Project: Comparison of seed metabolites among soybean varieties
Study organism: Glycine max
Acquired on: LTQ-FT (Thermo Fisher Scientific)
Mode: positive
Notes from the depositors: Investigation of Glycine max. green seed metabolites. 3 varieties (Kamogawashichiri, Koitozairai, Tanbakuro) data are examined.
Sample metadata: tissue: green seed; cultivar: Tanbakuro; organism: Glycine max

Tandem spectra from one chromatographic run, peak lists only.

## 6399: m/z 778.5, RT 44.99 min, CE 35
313.7 37
377.1 29
500.5 55
501.6 29
503.0 69
518.5 29
595.3 28
605.2 68
605.9 54
620.6 36
638.5 31
665.6 42
667.7 47
741.6 74
742.6 52
759.2 47
760.4 36
761.3 100

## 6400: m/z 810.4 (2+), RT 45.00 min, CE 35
666.2 15
667.0 4
680.1 64
681.1 13
722.7 17
728.0 9
736.6 100
737.6 20
788.1 21
789.1 5
793.6 9
994.5 6
1065.5 9
1164.6 19
1165.6 14
1166.7 6
1221.6 13
1222.5 6

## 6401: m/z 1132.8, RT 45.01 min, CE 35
1101.5 100

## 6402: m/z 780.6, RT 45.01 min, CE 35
337.3 30
448.2 14
481.1 26
500.5 42
502.6 39
518.3 21
520.7 18
595.5 100
596.6 52
597.6 37
604.6 16
617.7 16
667.6 27
682.6 14
743.3 22
760.1 32
761.5 51
762.4 71

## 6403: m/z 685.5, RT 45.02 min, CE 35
317.3 13
571.6 14
572.5 28
573.5 100
574.5 8

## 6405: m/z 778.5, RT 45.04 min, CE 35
281.2 56
372.2 53
481.6 50
500.4 100
503.9 53
518.5 41
587.7 40
605.3 36
606.4 43
647.8 37
666.6 39
667.6 91
669.3 37
741.5 38
742.8 72
744.8 57
760.4 40
761.7 60

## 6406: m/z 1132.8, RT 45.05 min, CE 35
1101.4 100

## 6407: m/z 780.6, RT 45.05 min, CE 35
464.3 32
500.2 29
501.8 71
505.5 30
529.7 34
553.5 56
594.4 28
595.5 100
597.6 38
651.5 31
667.3 90
676.9 33
678.2 30
697.6 28
704.7 35
745.8 30
761.1 60
762.3 43

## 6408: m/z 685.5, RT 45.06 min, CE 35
317.4 10
571.6 8
572.7 24
573.5 100
574.4 6
587.6 4

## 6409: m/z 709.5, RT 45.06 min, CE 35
595.5 33
596.7 16
597.5 100
598.6 28
611.5 8
691.5 4

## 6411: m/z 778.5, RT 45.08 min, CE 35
310.4 71
358.3 49
483.2 100
500.7 61
520.4 53
605.3 66
606.6 60
617.9 77
650.8 46
665.3 55
667.8 45
712.3 52
722.9 72
742.6 49
758.7 58
759.4 69
760.0 52
761.4 74

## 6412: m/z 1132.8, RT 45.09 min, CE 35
1101.5 100

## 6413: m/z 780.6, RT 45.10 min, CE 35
259.4 13
372.1 21
467.3 18
498.7 16
499.4 15
500.4 21
501.7 16
518.4 17
519.6 14
553.6 28
595.5 100
596.4 27
617.3 17
667.6 33
743.5 25
760.2 22
761.5 39
762.4 31

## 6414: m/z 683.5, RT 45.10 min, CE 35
317.4 14
571.5 5
572.7 31
573.5 100

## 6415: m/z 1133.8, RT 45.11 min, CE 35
1044.4 4
1101.5 100
1102.5 58

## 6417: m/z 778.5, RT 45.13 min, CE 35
281.2 50
308.0 31
371.2 60
423.2 41
497.4 39
500.4 37
501.5 71
518.8 52
519.6 30
553.3 74
605.2 34
606.7 27
664.4 33
665.3 28
729.0 27
741.2 48
758.9 55
760.3 100

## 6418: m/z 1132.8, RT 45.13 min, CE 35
1043.4 5
1101.5 100
1102.6 6

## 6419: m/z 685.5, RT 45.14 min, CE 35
317.3 10
571.5 9
572.7 35
573.5 100
574.5 6
587.5 5

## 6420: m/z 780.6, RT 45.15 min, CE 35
479.6 24
500.4 67
553.7 37
595.4 100
596.7 18
597.5 24
618.4 22
635.1 18
667.6 50
668.9 25
683.8 30
727.2 18
742.6 21
743.5 44
744.4 29
761.0 35
761.8 90
762.5 56

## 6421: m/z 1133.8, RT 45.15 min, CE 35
1101.5 100
1102.5 45

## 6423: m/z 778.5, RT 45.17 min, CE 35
265.2 22
281.1 21
330.4 20
475.5 21
500.6 69
527.3 19
531.3 42
533.6 37
548.1 32
575.6 37
605.5 93
620.5 24
630.1 28
680.6 28
695.6 21
740.5 43
759.1 100
759.8 76

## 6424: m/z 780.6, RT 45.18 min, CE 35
333.3 25
455.2 19
481.5 35
518.3 22
553.5 18
595.3 100
596.4 34
597.5 39
625.8 20
631.2 22
639.4 18
663.5 31
666.4 50
677.3 19
760.3 19
761.2 89
762.2 67
763.3 20

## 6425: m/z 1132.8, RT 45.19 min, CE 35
1043.6 5
1101.5 100

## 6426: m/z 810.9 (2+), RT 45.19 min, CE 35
665.8 13
666.4 6
679.8 35
680.6 28
722.6 17
727.7 8
736.6 100
737.6 24
788.2 18
793.1 5
994.5 5
1065.5 7
1066.6 5
1164.6 18
1165.7 10
1166.6 6
1221.6 9
1222.6 6

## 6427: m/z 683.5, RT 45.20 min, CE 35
317.4 10
571.6 7
572.6 28
573.5 100
574.6 6

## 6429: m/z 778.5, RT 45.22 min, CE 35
266.3 43
371.1 35
373.4 33
431.4 35
500.5 100
504.0 39
518.5 60
573.6 34
576.6 32
587.7 32
605.6 66
617.6 49
665.7 82
666.5 35
667.7 46
741.9 58
758.3 40
759.4 53

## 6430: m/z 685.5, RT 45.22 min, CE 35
243.2 4
317.4 11
571.6 11
572.8 56
573.5 100
587.4 6

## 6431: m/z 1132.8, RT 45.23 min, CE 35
1043.4 5
1101.5 100
1102.6 7

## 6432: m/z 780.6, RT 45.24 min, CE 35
281.1 22
500.4 24
518.6 32
519.4 27
520.3 28
575.6 25
595.4 100
596.5 26
607.2 19
609.5 18
632.0 18
669.5 21
696.4 25
708.2 30
745.4 28
761.2 27
762.4 43
763.2 33

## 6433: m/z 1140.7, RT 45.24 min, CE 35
1010.6 5
1081.7 100
1082.7 45
1083.7 23
1084.8 6
1121.7 38
1122.7 23
1123.8 7

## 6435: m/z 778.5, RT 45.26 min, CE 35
280.8 100
493.4 44
500.5 72
501.4 53
518.6 71
521.2 51
531.4 38
548.6 82
575.5 47
605.3 84
649.1 36
665.7 42
667.1 60
700.6 78
701.7 39
726.6 66
758.4 72
759.6 43

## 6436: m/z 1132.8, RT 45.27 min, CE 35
1043.4 4
1101.4 100
1102.6 4

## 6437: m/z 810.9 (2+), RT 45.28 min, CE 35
665.8 10
666.7 11
679.8 44
680.6 42
722.4 12
723.1 9
727.7 7
736.6 100
737.5 18
788.1 15
789.0 5
793.4 12
994.4 6
1065.5 9
1164.6 19
1165.7 12
1221.6 8
1222.7 8

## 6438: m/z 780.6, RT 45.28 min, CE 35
295.3 21
376.0 35
378.2 24
442.2 28
500.5 85
503.9 21
518.5 23
520.5 21
590.6 37
595.6 100
596.4 25
597.6 61
620.4 31
667.6 28
683.3 20
744.3 32
761.3 87
762.3 48

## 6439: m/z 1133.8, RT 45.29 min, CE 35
1101.5 100
1102.5 45

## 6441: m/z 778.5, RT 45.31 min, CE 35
235.3 27
322.8 27
445.9 24
487.2 30
500.4 65
575.7 26
595.5 29
605.3 45
610.4 26
615.8 42
666.0 24
667.6 49
680.0 25
713.6 31
742.7 48
745.0 52
759.2 100
760.1 27

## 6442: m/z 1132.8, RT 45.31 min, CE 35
1101.5 100
1102.4 5

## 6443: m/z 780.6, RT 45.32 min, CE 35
407.2 25
500.5 51
501.3 34
595.5 82
596.5 36
597.4 31
598.7 33
607.7 32
617.8 43
646.5 32
666.9 31
667.5 100
682.7 35
683.7 27
760.8 28
761.6 43
762.3 56
763.7 72

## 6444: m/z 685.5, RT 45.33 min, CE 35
317.3 12
571.6 8
572.7 35
573.5 100
587.5 5
667.2 5

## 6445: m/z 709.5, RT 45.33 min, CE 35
595.6 27
597.3 100
598.6 21

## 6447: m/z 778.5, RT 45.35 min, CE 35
267.2 14
269.2 17
499.2 18
500.3 100
517.7 17
518.6 22
519.9 22
530.5 17
589.7 16
595.7 16
605.4 45
606.6 21
664.7 46
665.7 39
689.9 18
741.6 46
759.5 63
760.3 20

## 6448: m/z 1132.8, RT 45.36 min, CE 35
1101.5 100

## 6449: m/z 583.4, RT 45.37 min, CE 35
209.2 5
221.2 12
425.4 10
491.4 100
492.4 32
565.4 8

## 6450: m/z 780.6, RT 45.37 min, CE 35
357.2 26
375.8 21
500.5 34
501.4 30
502.6 27
518.6 21
523.4 25
553.5 45
595.5 100
596.6 45
597.6 47
641.0 31
700.4 23
743.7 29
744.7 38
760.0 28
761.0 56
762.2 76

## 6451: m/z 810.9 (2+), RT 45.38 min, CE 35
665.9 8
666.6 7
680.1 65
681.0 14
722.4 7
723.1 12
727.9 5
736.6 100
737.6 15
788.2 22
793.4 6
994.5 5
1065.5 10
1066.6 6
1164.6 20
1165.6 11
1166.6 5
1221.7 9

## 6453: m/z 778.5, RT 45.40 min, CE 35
459.9 27
500.1 29
500.8 24
503.9 35
518.4 41
548.4 30
574.5 50
593.2 26
595.3 26
605.7 100
606.6 36
665.3 27
698.9 64
700.5 28
742.2 26
759.5 72
760.6 24
761.7 30

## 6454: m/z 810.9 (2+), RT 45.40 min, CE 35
665.9 15
666.5 19
680.1 100
681.1 24
722.6 37
727.5 11
736.4 97
737.1 96
738.0 11
788.2 28
789.2 12
793.2 10
1065.5 13
1164.6 28
1165.6 24
1166.6 8
1221.6 13
1222.6 8

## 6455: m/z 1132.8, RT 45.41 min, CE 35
1043.4 4
1101.5 100
1102.4 4

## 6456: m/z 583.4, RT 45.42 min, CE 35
209.1 6
221.2 16
364.3 5
385.5 5
399.4 7
425.4 12
477.3 5
491.4 100
492.4 29
547.4 4
565.6 9
566.3 5

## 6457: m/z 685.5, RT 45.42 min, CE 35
317.3 13
571.6 17
572.8 52
573.5 100
574.5 7

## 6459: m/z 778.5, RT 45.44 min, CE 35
281.3 51
376.0 45
430.3 55
473.7 41
492.5 44
500.8 100
505.2 80
516.6 76
605.5 93
617.3 70
633.7 52
637.5 50
638.6 60
647.5 50
666.5 78
667.5 68
759.4 65
760.5 46

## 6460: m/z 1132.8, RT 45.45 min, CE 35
1101.4 100
1102.7 4

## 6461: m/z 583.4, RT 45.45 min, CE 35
221.3 15
399.3 10
425.4 8
491.4 100
492.4 26
565.5 7
566.6 6

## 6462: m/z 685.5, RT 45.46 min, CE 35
317.3 11
571.6 7
572.6 28
573.5 100
574.6 5

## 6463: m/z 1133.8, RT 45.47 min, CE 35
1101.4 100
1102.5 49

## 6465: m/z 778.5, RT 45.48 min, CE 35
281.4 41
282.3 41
388.8 41
492.1 41
518.4 46
575.5 40
596.4 37
605.6 63
651.5 39
665.5 39
667.3 100
727.4 77
741.9 54
742.9 37
745.2 65
758.4 55
759.5 48
760.6 59

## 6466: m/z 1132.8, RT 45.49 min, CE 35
1101.5 100
1102.4 4

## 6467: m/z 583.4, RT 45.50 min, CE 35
221.3 15
377.4 4
399.3 5
425.4 7
477.4 4
491.4 100
492.4 20
565.4 9

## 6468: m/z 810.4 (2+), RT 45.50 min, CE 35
666.2 20
680.1 58
681.1 10
722.6 12
728.2 5
736.6 100
737.6 20
788.2 24
793.3 9
794.3 5
994.5 5
1065.6 9
1164.5 17
1165.6 11
1166.6 5
1221.6 8
1222.6 5

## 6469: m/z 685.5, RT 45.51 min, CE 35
317.3 8
571.4 12
572.6 26
573.5 100

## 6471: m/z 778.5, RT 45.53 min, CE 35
313.4 42
318.3 41
429.0 40
443.2 43
500.3 90
519.4 39
589.3 37
605.5 100
616.8 50
659.2 53
663.5 37
665.5 44
667.7 56
681.8 48
717.5 52
760.3 43
761.4 51
762.7 85

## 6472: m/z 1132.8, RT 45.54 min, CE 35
1043.4 4
1101.5 100
1102.4 5

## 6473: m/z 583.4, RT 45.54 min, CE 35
221.2 14
385.4 5
399.3 7
425.4 7
491.5 100
492.4 24
565.5 9

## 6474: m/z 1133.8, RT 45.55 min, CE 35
1101.4 100
1102.5 48

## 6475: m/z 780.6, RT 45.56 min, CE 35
376.1 28
502.4 22
518.4 30
520.5 22
548.1 53
553.9 96
567.1 31
595.6 100
597.5 36
649.3 32
662.9 40
667.8 48
697.4 44
709.6 33
713.4 24
725.3 24
743.5 48
761.5 54

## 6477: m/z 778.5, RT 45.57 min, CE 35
267.0 48
337.5 33
376.1 29
381.6 34
507.8 62
518.3 36
575.1 49
598.7 34
605.6 84
606.5 31
620.6 32
631.6 30
653.3 44
667.3 40
730.2 39
759.3 100
760.2 73
761.7 30

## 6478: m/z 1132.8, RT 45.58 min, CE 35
1043.6 5
1100.9 7
1101.5 100

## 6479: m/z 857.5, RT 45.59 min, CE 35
317.2 4
597.5 100
598.5 9

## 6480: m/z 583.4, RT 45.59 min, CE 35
209.3 4
221.3 14
235.2 4
399.5 8
425.4 10
426.4 5
491.4 100
492.5 35
565.4 13
566.5 5

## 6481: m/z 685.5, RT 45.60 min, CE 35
313.4 4
317.3 9
571.4 8
572.5 25
573.6 100
574.5 5

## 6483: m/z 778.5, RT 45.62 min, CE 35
313.3 32
375.9 34
377.9 51
467.2 94
518.2 77
539.6 42
547.6 32
576.6 41
605.2 69
606.5 44
635.4 30
660.1 37
664.9 46
666.5 59
694.3 31
759.2 98
760.2 100
761.1 32

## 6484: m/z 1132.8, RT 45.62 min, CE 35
1101.5 100
1102.7 4

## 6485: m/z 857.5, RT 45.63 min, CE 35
317.3 4
597.5 100
598.5 10

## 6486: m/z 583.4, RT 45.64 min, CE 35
221.2 13
399.4 5
425.4 8
491.4 100
492.5 26
565.4 9
566.5 5
